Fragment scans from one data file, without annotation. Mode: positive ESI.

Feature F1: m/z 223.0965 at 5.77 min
mass	Abund
223.097	100

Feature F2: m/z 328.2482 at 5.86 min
mass	Abund
328.248	100

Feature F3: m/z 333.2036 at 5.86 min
mass	Abund
333.204	100

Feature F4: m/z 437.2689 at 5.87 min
mass	Abund
437.269	100

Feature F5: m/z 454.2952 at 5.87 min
mass	Abund
454.295	100

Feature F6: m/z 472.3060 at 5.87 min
mass	Abund
472.306	100

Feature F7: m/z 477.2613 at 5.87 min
mass	Abund
477.261	100

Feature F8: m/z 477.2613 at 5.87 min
mass	Abund
477.261	100
292.714	2
58.953	2
53.029	5

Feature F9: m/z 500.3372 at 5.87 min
mass	Abund
500.337	100

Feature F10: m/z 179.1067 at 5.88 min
mass	Abund
179.107	100

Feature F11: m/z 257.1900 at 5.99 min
mass	Abund
257.190	100
255.196	1

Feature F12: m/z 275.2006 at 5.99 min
mass	Abund
275.201	100

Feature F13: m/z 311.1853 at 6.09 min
mass	Abund
311.185	100

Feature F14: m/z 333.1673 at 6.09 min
mass	Abund
333.167	100

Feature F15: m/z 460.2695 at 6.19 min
mass	Abund
460.269	100

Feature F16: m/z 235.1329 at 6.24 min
mass	Abund
235.133	100

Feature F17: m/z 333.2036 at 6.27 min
mass	Abund
333.204	100

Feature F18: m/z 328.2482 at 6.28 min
mass	Abund
328.248	100

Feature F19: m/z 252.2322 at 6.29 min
mass	Abund
252.232	100

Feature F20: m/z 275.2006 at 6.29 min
mass	Abund
275.201	100

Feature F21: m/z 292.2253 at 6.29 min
mass	Abund
292.225	100

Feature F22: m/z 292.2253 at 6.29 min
mass	Abund
292.225	100
259.363	2
166.930	3
114.582	2
110.611	2
96.837	4
96.831	2
82.484	2
79.204	2
78.161	2
65.274	2

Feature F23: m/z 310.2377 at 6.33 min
mass	Abund
310.238	100

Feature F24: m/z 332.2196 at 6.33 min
mass	Abund
332.219	100
308.197	2
287.942	2
114.844	2
78.075	2
74.100	3
60.016	2

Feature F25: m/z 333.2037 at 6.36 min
mass	Abund
333.204	100

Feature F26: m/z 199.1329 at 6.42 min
mass	Abund
199.133	100

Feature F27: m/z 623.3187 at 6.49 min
mass	Abund
623.319	100

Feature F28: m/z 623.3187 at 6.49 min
mass	Abund
623.320	100
133.878	7
81.974	5
73.048	14

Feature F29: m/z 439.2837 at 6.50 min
mass	Abund
439.284	100

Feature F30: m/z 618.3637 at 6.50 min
mass	Abund
618.364	100

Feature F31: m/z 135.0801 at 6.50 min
mass	Abund
135.080	100
120.089	14

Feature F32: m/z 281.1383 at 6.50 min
mass	Abund
281.138	100

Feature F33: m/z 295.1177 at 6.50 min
mass	Abund
295.118	100

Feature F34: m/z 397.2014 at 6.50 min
mass	Abund
397.201	100

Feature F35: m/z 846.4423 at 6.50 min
mass	Abund
846.442	100

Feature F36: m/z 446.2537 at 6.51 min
mass	Abund
446.254	100

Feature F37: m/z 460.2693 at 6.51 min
mass	Abund
460.270	100

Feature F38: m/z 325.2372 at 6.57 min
mass	Abund
325.237	100

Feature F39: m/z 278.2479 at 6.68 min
mass	Abund
278.248	100

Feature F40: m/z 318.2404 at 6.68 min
mass	Abund
318.240	100
